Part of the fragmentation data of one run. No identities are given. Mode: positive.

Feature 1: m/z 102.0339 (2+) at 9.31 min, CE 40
peak,ProductMz,intensity
1,56.9651,34
2,58.5048,13
3,59.0606,58
4,60.0446,47
5,67.5100,16
6,70.0127,9
7,76.5151,4
8,79.0178,21
9,88.0231,9
10,100.0757,100

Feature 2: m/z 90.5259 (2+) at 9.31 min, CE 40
peak,ProductMz,intensity
1,53.3968,5
2,61.0835,5
3,71.0624,5
4,71.0685,26
5,72.0443,21
6,72.0808,100
7,73.0839,16
8,74.0874,9
9,92.0614,5
10,124.2391,5

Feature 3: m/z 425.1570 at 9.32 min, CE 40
peak,ProductMz,intensity
1,98.0599,5
2,251.2691,4
3,252.2321,47
4,252.2700,3
5,253.2354,37
6,254.2477,100
7,255.2511,30
8,425.1574,5

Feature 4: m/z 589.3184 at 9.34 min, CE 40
peak,ProductMz,intensity
1,254.2479,100
2,255.2511,88
3,256.2544,31
4,257.2577,4

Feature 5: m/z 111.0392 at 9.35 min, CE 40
peak,ProductMz,intensity
1,72.9372,2
2,77.9988,16
3,86.0064,2
4,87.0041,100
5,88.0044,4
6,96.0093,9
7,109.1239,2

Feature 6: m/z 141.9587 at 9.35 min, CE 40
peak,ProductMz,intensity
1,56.9651,6
2,61.0075,9
3,70.0126,54
4,79.0179,100
5,88.0231,18
6,91.0359,3
7,100.0413,11
8,140.0680,2

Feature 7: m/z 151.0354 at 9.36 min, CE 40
peak,ProductMz,intensity
1,77.9988,28
2,87.0041,100
3,88.0042,45
4,89.0020,9
5,96.0093,5
6,97.0096,15
7,111.0202,5
8,113.9637,20
9,128.0192,5
10,131.9743,8

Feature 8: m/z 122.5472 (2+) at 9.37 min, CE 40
peak,ProductMz,intensity
1,56.9651,21
2,58.5048,10
3,61.0076,6
4,67.5100,12
5,70.0127,43
6,79.0179,100
7,79.5198,4
8,88.0232,35
9,90.5259,6
10,124.0870,10

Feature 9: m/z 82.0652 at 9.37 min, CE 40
peak,ProductMz,intensity
1,60.2018,21
2,80.0495,100

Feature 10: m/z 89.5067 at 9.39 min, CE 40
peak,ProductMz,intensity
1,70.0652,100
2,71.0686,5
3,72.0443,3
4,72.0809,24

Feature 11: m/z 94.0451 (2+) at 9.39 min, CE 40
peak,ProductMz,intensity
1,59.5214,11
2,62.0241,8
3,67.0544,11
4,71.0292,100
5,71.5297,14
6,72.0280,16
7,76.0943,11
8,80.0344,21
9,82.5371,10
10,92.0527,7

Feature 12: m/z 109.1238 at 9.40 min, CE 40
peak,ProductMz,intensity
1,77.9988,19
2,86.0063,6
3,87.0041,100
4,96.0093,10
5,109.1238,6

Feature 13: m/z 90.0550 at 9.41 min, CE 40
peak,ProductMz,intensity
1,70.0652,21
2,72.0808,7
3,88.0757,100
4,88.1120,3
5,90.0549,3

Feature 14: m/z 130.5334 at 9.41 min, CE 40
peak,ProductMz,intensity
1,77.9987,18
2,86.0064,6
3,86.0964,3
4,87.0040,100
5,88.0042,22
6,96.0093,7
7,97.0096,8
8,108.0276,3
9,113.9637,22
10,115.9640,3

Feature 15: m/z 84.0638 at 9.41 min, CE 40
peak,ProductMz,intensity
1,53.0026,56
2,55.0546,45
3,56.0498,100
4,64.0170,46
5,79.9617,68

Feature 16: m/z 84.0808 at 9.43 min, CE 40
peak,ProductMz,intensity
1,56.0499,8
2,84.0809,100

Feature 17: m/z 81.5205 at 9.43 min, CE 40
peak,ProductMz,intensity
1,53.0026,84
2,54.0300,61
3,54.0343,72
4,55.0545,100
5,65.9108,63
6,75.9305,71
7,79.0545,76

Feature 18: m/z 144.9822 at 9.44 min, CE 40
peak,ProductMz,intensity
1,56.9651,11
2,62.9293,7
3,70.0126,35
4,79.0179,100
5,88.0232,40
6,100.0413,8
7,121.9662,37
8,122.0193,26
9,123.9643,9
10,124.0150,6

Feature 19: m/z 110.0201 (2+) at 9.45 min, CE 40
peak,ProductMz,intensity
1,77.9987,16
2,86.0063,4
3,86.5054,7
4,87.0040,100
5,87.5054,6
6,88.5032,8
7,96.0093,12
8,98.5121,8
9,113.9637,32
10,131.9742,8

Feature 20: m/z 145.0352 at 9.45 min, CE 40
peak,ProductMz,intensity
1,56.9651,11
2,62.9292,7
3,70.0126,36
4,79.0178,100
5,88.0231,40
6,100.0413,6
7,121.9661,37
8,122.0192,25
9,123.9643,11
10,124.0149,8

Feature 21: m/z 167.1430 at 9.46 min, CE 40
peak,ProductMz,intensity
1,84.9597,100
2,102.9702,5
3,120.0808,4
4,125.9861,3

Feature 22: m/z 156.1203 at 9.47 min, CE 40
peak,ProductMz,intensity
1,58.0655,4
2,59.0314,9
3,72.9372,25
4,75.0261,5
5,77.0418,13
6,87.0626,21
7,105.0731,100
8,113.9637,29
9,115.0942,5
10,133.1044,12

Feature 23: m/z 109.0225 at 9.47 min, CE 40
peak,ProductMz,intensity
1,77.9988,16
2,86.0064,5
3,87.0041,100
4,96.0094,9

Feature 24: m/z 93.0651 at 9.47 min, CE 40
peak,ProductMz,intensity
1,62.0240,10
2,71.0291,100
3,75.0909,3
4,76.0943,9
5,80.0344,18
6,82.0139,3
7,91.0541,4
8,93.0650,3

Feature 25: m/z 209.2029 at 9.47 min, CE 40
peak,ProductMz,intensity
1,74.0867,4
2,84.9597,100
3,88.1023,2
4,89.1057,3
5,102.9703,8
6,125.9863,8
7,143.9969,3
8,145.0173,2

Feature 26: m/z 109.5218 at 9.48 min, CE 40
peak,ProductMz,intensity
1,77.9988,17
2,86.0064,4
3,87.0041,100
4,88.0041,4
5,96.0093,11

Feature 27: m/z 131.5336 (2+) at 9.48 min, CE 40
peak,ProductMz,intensity
1,77.9987,17
2,86.5056,8
3,87.0041,100
4,88.0042,22
5,89.0019,10
6,96.0093,7
7,97.0096,9
8,98.5120,23
9,99.5122,14
10,113.9637,22

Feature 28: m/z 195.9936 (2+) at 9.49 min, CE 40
peak,ProductMz,intensity
1,72.9372,17
2,81.0699,11
3,83.9299,12
4,95.0856,20
5,113.9637,100
6,116.9680,36
7,118.9431,15
8,125.9642,18
9,131.9512,12
10,131.9743,37

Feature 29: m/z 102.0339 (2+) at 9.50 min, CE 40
peak,ProductMz,intensity
1,56.9651,35
2,58.5049,13
3,59.0607,69
4,60.0447,55
5,67.5100,17
6,70.0127,12
7,76.5152,4
8,79.0179,23
9,88.0232,12
10,100.0757,100

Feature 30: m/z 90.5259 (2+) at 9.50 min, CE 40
peak,ProductMz,intensity
1,71.0686,29
2,72.0443,10
3,72.0808,100
4,73.0841,19
5,74.0877,6
6,87.9808,5
7,92.0984,8
8,92.1243,5
9,96.6842,5
10,113.9643,5

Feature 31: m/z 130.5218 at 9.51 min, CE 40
peak,ProductMz,intensity
1,77.9987,17
2,86.0064,5
3,86.0965,3
4,87.0040,100
5,88.0042,22
6,96.0093,7
7,97.0095,9
8,108.0277,2
9,113.9637,21
10,115.9639,3

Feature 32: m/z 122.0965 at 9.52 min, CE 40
peak,ProductMz,intensity
1,56.9651,21
2,61.0075,5
3,70.0126,43
4,79.0179,100
5,88.0231,38
6,100.0413,4
7,109.0466,2
8,122.0964,5

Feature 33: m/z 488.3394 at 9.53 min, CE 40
peak,ProductMz,intensity
1,89.0701,23
2,90.0735,100
3,102.0734,9
4,103.0768,27
5,294.3014,29
6,295.3047,46
7,296.3080,49
8,312.3119,9
9,313.3152,15
10,314.3185,17

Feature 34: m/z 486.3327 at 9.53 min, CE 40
peak,ProductMz,intensity
1,88.0668,15
2,89.0701,46
3,90.0734,100
4,102.0735,17
5,103.0768,27
6,293.2979,28
7,294.3014,57
8,295.3047,56
9,312.3119,19
10,313.3152,21

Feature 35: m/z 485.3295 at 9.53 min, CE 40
peak,ProductMz,intensity
1,88.0668,27
2,89.0701,54
3,90.0735,100
4,102.0735,19
5,103.0768,26
6,292.2947,24
7,293.2980,57
8,294.3014,72
9,295.3047,25
10,312.3119,26

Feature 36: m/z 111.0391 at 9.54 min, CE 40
peak,ProductMz,intensity
1,77.9988,17
2,86.0064,3
3,87.0041,100
4,88.0042,4
5,89.0021,2
6,96.0095,8
7,97.0096,3
8,109.1240,3

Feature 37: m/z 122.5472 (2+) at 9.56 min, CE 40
peak,ProductMz,intensity
1,56.9651,21
2,58.5049,12
3,61.0076,6
4,67.5100,12
5,70.0127,42
6,79.0180,100
7,79.5199,4
8,88.0232,36
9,90.5260,7
10,124.0871,8

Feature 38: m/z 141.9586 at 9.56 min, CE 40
peak,ProductMz,intensity
1,56.9651,6
2,61.0075,8
3,70.0127,50
4,79.0179,100
5,88.0232,18
6,91.0362,3
7,100.0414,11

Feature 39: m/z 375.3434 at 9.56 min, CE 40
peak,ProductMz,intensity
1,63.0911,10
2,74.0867,2
3,88.0386,18
4,89.0419,100
5,103.0850,3
6,130.1317,2
7,151.1255,2
8,164.0731,2

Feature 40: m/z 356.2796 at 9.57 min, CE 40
peak,ProductMz,intensity
1,60.0811,11
2,69.0700,2
3,85.0285,100
4,86.0318,18
5,95.0856,3
6,97.0649,3
7,121.1013,3
8,144.1021,3
9,157.0497,3

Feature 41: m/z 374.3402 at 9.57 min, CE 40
peak,ProductMz,intensity
1,62.0878,2
2,63.0911,10
3,74.0868,2
4,87.0352,3
5,88.0386,24
6,89.0419,100
7,103.0850,2
8,130.1316,2
9,151.1255,3
10,164.0730,2

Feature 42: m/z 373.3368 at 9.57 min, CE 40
peak,ProductMz,intensity
1,62.0878,4
2,63.0911,10
3,74.0867,2
4,87.0352,5
5,88.0386,34
6,89.0418,100
7,103.0850,2
8,151.1255,2

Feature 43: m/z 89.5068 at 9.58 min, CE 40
peak,ProductMz,intensity
1,70.0652,100
2,71.0685,3
3,72.0445,3
4,72.0809,27

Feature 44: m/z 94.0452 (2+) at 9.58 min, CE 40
peak,ProductMz,intensity
1,59.5214,12
2,62.0241,13
3,67.0544,9
4,71.0292,100
5,71.5296,16
6,72.0279,15
7,76.0943,8
8,80.0344,14
9,82.5371,8
10,92.0526,7

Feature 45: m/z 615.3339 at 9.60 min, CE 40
peak,ProductMz,intensity
1,98.0599,4
2,280.2635,100
3,281.2668,84
4,282.2700,31
5,283.2734,4

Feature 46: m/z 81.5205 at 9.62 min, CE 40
peak,ProductMz,intensity
1,53.0026,86
2,79.0540,100

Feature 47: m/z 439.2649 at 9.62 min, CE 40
peak,ProductMz,intensity
1,69.0700,4
2,83.0855,3
3,98.0600,19
4,99.0633,5
5,265.2849,3
6,266.2477,97
7,266.2879,3
8,267.2510,100
9,268.2543,46
10,269.2576,8

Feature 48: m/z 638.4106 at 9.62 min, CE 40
peak,ProductMz,intensity
1,103.0768,4
2,195.0030,30
3,196.0064,6
4,294.3106,14
5,295.3139,40
6,296.3172,86
7,297.3204,100
8,298.3237,57
9,304.2632,7
10,305.2665,6

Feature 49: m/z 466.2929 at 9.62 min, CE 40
peak,ProductMz,intensity
1,60.0811,10
2,86.0964,40
3,104.1070,85
4,105.1104,19
5,124.9999,17
6,184.0734,100
7,185.0768,25
8,292.2956,14
9,293.2993,22
10,294.3039,9

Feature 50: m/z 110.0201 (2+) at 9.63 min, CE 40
peak,ProductMz,intensity
1,77.9989,17
2,86.5056,7
3,87.0042,100
4,87.5057,5
5,88.0041,4
6,88.5033,7
7,96.0094,11
8,98.5122,9
9,113.9638,29
10,131.9742,9

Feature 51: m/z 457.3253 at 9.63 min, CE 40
peak,ProductMz,intensity
1,74.0868,5
2,89.1058,3
3,102.0736,7
4,103.0769,22
5,280.2952,11
6,281.2984,56
7,282.2721,5
8,282.3016,99
9,283.2761,4
10,283.3050,100

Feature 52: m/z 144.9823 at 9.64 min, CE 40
peak,ProductMz,intensity
1,56.9651,11
2,62.9293,8
3,70.0127,43
4,79.0179,100
5,81.0144,7
6,88.0232,29
7,100.0414,9
8,121.9663,43
9,122.0193,20
10,123.9644,10

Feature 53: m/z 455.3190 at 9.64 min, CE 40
peak,ProductMz,intensity
1,74.0867,4
2,102.0735,10
3,103.0769,16
4,279.2915,15
5,280.2947,44
6,281.2668,11
7,281.2978,95
8,282.2701,14
9,282.3010,100
10,283.3043,25

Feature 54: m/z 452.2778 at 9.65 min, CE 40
peak,ProductMz,intensity
1,102.0735,8
2,277.2848,13
3,278.2883,35
4,279.2916,64
5,280.2634,100
6,280.2949,41
7,281.2669,78
8,281.2982,30
9,282.2698,19
10,282.3015,13

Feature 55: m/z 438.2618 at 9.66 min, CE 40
peak,ProductMz,intensity
1,69.0700,3
2,98.0601,16
3,99.0634,3
4,112.0756,2
5,266.2478,100
6,267.2512,83
7,268.2544,21

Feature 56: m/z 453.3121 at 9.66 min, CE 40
peak,ProductMz,intensity
1,103.0769,10
2,278.2882,19
3,279.2916,57
4,280.2634,45
5,280.2949,100
6,281.2669,45
7,281.2985,52
8,282.2699,20
9,282.3015,25
10,283.3051,10

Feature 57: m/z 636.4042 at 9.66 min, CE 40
peak,ProductMz,intensity
1,195.0031,65
2,277.0896,7
3,293.3069,16
4,294.3107,49
5,295.3140,95
6,296.3173,100
7,297.3206,63
8,298.3239,29
9,304.2634,7
10,357.0558,7

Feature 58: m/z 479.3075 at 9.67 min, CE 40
peak,ProductMz,intensity
1,118.0467,7
2,180.0022,7
3,184.0732,3
4,197.0097,18
5,198.0130,100
6,281.2983,6
7,282.3013,10
8,283.3047,11
9,308.3307,7
10,309.3345,3

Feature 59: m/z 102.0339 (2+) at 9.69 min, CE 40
peak,ProductMz,intensity
1,56.9651,28
2,58.5049,13
3,59.0607,46
4,60.0447,79
5,61.0399,7
6,67.5100,14
7,70.0126,10
8,79.0178,21
9,87.0678,7
10,100.0757,100

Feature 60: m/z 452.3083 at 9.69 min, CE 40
peak,ProductMz,intensity
1,102.0735,10
2,277.2848,16
3,278.2882,49
4,279.2915,100
5,280.2633,52
6,280.2948,61
7,281.2667,40
8,281.2983,44
9,282.2697,12
10,282.3014,23

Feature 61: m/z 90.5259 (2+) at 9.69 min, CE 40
peak,ProductMz,intensity
1,56.9650,4
2,70.0656,4
3,71.0686,20
4,72.0444,22
5,72.0809,100
6,73.0841,22
7,74.0873,5
8,92.0620,7
9,142.3706,4
10,154.3648,4

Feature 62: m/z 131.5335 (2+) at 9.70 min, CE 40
peak,ProductMz,intensity
1,77.9988,28
2,86.5056,9
3,87.0041,100
4,88.0042,32
5,89.0019,13
6,89.5069,9
7,97.0096,11
8,98.5121,23
9,99.5122,17
10,113.9637,21

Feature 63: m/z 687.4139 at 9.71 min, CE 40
peak,ProductMz,intensity
1,72.0711,31
2,101.0702,25
3,102.0735,43
4,103.0768,37
5,195.0030,100
6,196.0063,27
7,345.3206,35
8,346.3239,58
9,347.3273,55
10,348.3305,37

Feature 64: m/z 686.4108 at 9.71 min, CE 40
peak,ProductMz,intensity
1,72.0710,11
2,101.0702,11
3,102.0735,18
4,103.0768,13
5,195.0029,100
6,196.0063,19
7,345.3205,20
8,346.3238,23
9,347.3271,18
10,348.3307,11

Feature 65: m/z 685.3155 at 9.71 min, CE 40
peak,ProductMz,intensity
1,101.0702,6
2,102.0735,8
3,195.0029,100
4,196.0063,13
5,277.0894,9
6,344.3172,8
7,345.3205,10
8,346.3239,10
9,347.3272,6
10,357.0558,8

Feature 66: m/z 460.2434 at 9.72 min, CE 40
peak,ProductMz,intensity
1,74.0868,3
2,103.0769,12
3,195.0030,29
4,196.0068,3
5,266.2478,4
6,267.2512,4
7,282.3019,3
8,283.3049,100
9,284.3148,4
10,285.3194,2

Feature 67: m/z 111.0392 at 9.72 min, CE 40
peak,ProductMz,intensity
1,72.9372,2
2,77.9989,19
3,86.0065,4
4,87.0041,100
5,88.0042,6
6,96.0094,10
7,97.0096,3
8,109.1239,4

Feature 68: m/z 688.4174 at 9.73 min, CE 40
peak,ProductMz,intensity
1,72.0711,49
2,87.0901,36
3,100.0935,34
4,102.0735,65
5,103.0769,63
6,195.0030,59
7,346.3239,69
8,347.3273,100
9,348.3306,75
10,349.3340,35

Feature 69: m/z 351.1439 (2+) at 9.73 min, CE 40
peak,ProductMz,intensity
1,72.0711,82
2,81.0700,41
3,85.0745,50
4,87.0901,52
5,98.0778,47
6,100.0934,56
7,103.0769,100
8,136.9312,40
9,154.9418,59
10,349.3337,49

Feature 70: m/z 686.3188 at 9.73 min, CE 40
peak,ProductMz,intensity
1,101.0702,9
2,102.0735,13
3,103.0769,10
4,195.0030,100
5,196.0064,17
6,277.0894,9
7,344.3171,10
8,345.3206,17
9,346.3239,16
10,347.3272,14

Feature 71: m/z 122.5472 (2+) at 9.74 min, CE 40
peak,ProductMz,intensity
1,56.9652,20
2,58.5049,11
3,61.0075,5
4,67.5101,13
5,70.0127,40
6,79.0180,100
7,88.0232,39
8,90.5260,7
9,100.0415,5
10,124.0872,11

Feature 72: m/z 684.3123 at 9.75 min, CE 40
peak,ProductMz,intensity
1,102.0735,4
2,176.9924,4
3,195.0031,100
4,196.0065,11
5,277.0896,10
6,343.3140,4
7,344.3174,5
8,345.3206,6
9,346.3241,4
10,357.0560,9

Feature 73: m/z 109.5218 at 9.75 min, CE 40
peak,ProductMz,intensity
1,77.9988,17
2,86.0065,5
3,87.0042,100
4,88.0043,5
5,96.0095,12

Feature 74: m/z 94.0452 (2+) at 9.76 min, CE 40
peak,ProductMz,intensity
1,59.5214,10
2,62.0240,12
3,67.0543,13
4,71.0291,100
5,71.5297,12
6,72.0279,15
7,76.0942,10
8,80.0344,16
9,82.5370,9
10,92.0525,8

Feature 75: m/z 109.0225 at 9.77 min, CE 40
peak,ProductMz,intensity
1,77.9988,15
2,86.0063,5
3,87.0040,100
4,96.0093,11

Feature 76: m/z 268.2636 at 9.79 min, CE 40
peak,ProductMz,intensity
1,56.0499,40
2,57.0702,32
3,67.0544,42
4,69.0700,65
5,81.0700,49
6,83.0856,51
7,95.0856,45
8,98.0601,37
9,266.2480,52
10,268.2603,100

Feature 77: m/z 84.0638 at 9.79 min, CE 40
peak,ProductMz,intensity
1,53.0025,99
2,56.0497,100

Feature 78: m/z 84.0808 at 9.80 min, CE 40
peak,ProductMz,intensity
1,67.4014,6
2,84.0808,100

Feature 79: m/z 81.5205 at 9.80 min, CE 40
peak,ProductMz,intensity
1,62.5737,100

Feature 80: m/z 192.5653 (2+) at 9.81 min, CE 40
peak,ProductMz,intensity
1,121.0046,40
2,128.0193,36
3,130.0098,72
4,132.5126,84
5,135.0441,21
6,141.5179,100
7,149.0233,23
8,150.0267,52
9,194.1172,30
10,241.0019,17

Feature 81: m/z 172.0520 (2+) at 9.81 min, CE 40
peak,ProductMz,intensity
1,69.0700,24
2,72.0444,31
3,83.0856,17
4,88.9526,13
5,89.0709,46
6,99.0033,10
7,109.1012,11
8,122.0193,74
9,132.0036,40
10,150.0142,100

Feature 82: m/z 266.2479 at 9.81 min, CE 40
peak,ProductMz,intensity
1,57.0702,15
2,67.0544,14
3,69.0700,33
4,81.0699,24
5,83.0855,19
6,93.0699,17
7,95.0855,24
8,98.0601,43
9,109.1012,16
10,266.2475,100

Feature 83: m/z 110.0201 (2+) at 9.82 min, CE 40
peak,ProductMz,intensity
1,77.9987,17
2,86.0064,7
3,86.5055,7
4,87.0040,100
5,88.0042,5
6,88.5031,9
7,96.0092,10
8,98.5122,7
9,113.9636,32
10,131.9744,12

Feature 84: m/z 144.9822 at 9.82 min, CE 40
peak,ProductMz,intensity
1,56.9651,11
2,62.9293,7
3,70.0126,40
4,79.0178,100
5,81.0143,7
6,88.0231,30
7,100.0413,10
8,121.9661,35
9,122.0192,18
10,123.9643,9

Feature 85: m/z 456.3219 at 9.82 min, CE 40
peak,ProductMz,intensity
1,74.0866,4
2,102.0735,7
3,103.0768,17
4,279.2915,4
5,280.2947,29
6,281.2979,67
7,282.2714,7
8,282.3011,100
9,283.2747,4
10,283.3045,69

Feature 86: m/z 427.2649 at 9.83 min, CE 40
peak,ProductMz,intensity
1,254.2476,100
2,255.2509,99
3,256.2542,43
4,257.2575,7

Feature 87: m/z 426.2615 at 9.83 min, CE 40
peak,ProductMz,intensity
1,254.2476,100
2,255.2509,81
3,256.2543,20

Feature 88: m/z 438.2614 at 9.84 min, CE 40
peak,ProductMz,intensity
1,69.0699,4
2,98.0601,16
3,264.2813,9
4,265.2848,15
5,266.2478,100
6,266.2879,9
7,267.2511,88
8,267.2910,6
9,268.2549,23
10,268.2943,4

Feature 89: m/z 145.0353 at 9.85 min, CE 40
peak,ProductMz,intensity
1,56.9651,12
2,62.9293,7
3,70.0126,35
4,79.0179,100
5,81.0143,6
6,88.0231,42
7,100.0413,7
8,121.9662,42
9,122.0192,20
10,123.9644,12

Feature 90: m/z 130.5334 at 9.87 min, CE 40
peak,ProductMz,intensity
1,77.9988,17
2,86.0065,5
3,86.0965,3
4,87.0041,100
5,88.0042,27
6,88.0757,3
7,96.0094,7
8,97.0096,11
9,113.9638,22
10,115.9641,4

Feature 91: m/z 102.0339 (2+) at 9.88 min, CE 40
peak,ProductMz,intensity
1,56.9651,30
2,58.5049,13
3,59.0607,76
4,60.0447,55
5,61.0399,5
6,67.5100,16
7,70.0128,10
8,79.0179,24
9,88.0233,8
10,100.0758,100

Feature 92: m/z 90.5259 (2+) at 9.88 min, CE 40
peak,ProductMz,intensity
1,60.8244,4
2,71.0686,31
3,72.0445,8
4,72.0809,100
5,73.0647,6
6,73.0842,23
7,74.0874,8
8,88.9597,4
9,119.0220,4
10,119.7510,4

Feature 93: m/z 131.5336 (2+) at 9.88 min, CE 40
peak,ProductMz,intensity
1,77.9988,17
2,86.5057,9
3,87.0041,100
4,88.0042,27
5,89.0020,12
6,96.0094,7
7,97.0096,13
8,98.5121,23
9,99.5123,18
10,113.9638,20

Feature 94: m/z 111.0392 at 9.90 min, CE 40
peak,ProductMz,intensity
1,77.9988,14
2,86.0065,3
3,87.0041,100
4,88.0041,5
5,96.0094,10
6,97.0097,2
7,109.1239,3

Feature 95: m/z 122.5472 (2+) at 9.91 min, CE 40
peak,ProductMz,intensity
1,56.9651,21
2,58.5049,12
3,61.0076,7
4,67.5100,12
5,70.0127,45
6,79.0179,100
7,88.0232,36
8,90.5259,7
9,100.0414,4
10,124.0870,15

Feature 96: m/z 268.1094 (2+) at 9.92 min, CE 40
peak,ProductMz,intensity
1,56.9651,14
2,62.0603,14
3,98.9754,20
4,107.0492,14
5,107.0856,35
6,119.0856,29
7,135.0805,100
8,158.9965,15
9,160.0462,18
10,169.0516,42

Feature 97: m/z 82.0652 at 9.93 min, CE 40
peak,ProductMz,intensity
1,52.8096,54
2,53.0216,60
3,65.4513,53
4,80.0495,100

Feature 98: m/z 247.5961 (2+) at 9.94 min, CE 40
peak,ProductMz,intensity
1,64.0669,19
2,84.9597,8
3,95.0855,4
4,98.9753,4
5,107.0855,11
6,119.0855,9
7,124.0870,100
8,125.0902,6
9,135.0804,16
10,148.0871,4

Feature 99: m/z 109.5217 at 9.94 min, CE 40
peak,ProductMz,intensity
1,77.9988,18
2,86.0063,5
3,87.0041,100
4,88.0042,4
5,96.0093,12

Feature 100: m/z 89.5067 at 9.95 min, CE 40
peak,ProductMz,intensity
1,70.0652,100
2,71.0686,5
3,72.0444,5
4,72.0808,20

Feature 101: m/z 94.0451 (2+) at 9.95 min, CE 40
peak,ProductMz,intensity
1,59.5214,12
2,62.0240,14
3,67.0544,11
4,71.0292,100
5,71.5297,13
6,72.0279,15
7,76.0943,10
8,80.0344,14
9,82.5371,10
10,92.0527,8

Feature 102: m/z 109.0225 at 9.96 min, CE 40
peak,ProductMz,intensity
1,77.9988,16
2,86.0064,5
3,87.0041,100
4,96.0094,11

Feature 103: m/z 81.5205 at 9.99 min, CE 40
peak,ProductMz,intensity
1,56.9886,80
2,76.1633,100

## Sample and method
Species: Caenorhabditis elegans
Extract: Unfractionated
Method: positive mode
Treatment: heat shock
Dataset: Heatshock response of C. elegans using IROA (II)
Repository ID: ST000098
